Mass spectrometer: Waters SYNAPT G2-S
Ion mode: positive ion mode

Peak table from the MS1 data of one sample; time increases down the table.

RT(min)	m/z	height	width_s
13.42	114.959	4.0e2	10
13.44	142.966	6.9e2	24
13.44	112.956	6.6e2	16
13.47	195.912	7.9e2	20
13.47	233.903	6.3e2	5
13.47	190.933	4.2e2	12
13.47	143.040	3.7e2	29
13.50	130.967	6.9e2	22
13.50	209.939	4.2e2	14
13.54	144.035	1.0e3	36
13.54	206.917	4.5e2	23
13.55	237.934	4.5e2	25
13.55	117.936	3.6e2	11
13.57	233.904	4.8e2	9
13.66	267.952	5.2e2	18
13.66	196.963	4.3e2	5
13.71	146.031	4.4e2	13
13.71	181.986	3.8e2	9
13.77	177.009	3.7e2	17
13.86	176.956	4.0e2	26
13.87	268.911	4.1e2	4
13.89	264.982	5.0e2	21
13.94	121.020	7.1e2	14
13.96	241.018	3.7e2	41
13.98	247.931	4.5e2	8
14.01	194.966	5.5e2	22
14.07	250.956	5.5e2	34
14.77	294.904	4.1e2	10
14.81	268.913	4.2e2	9
14.91	218.939	3.6e2	12
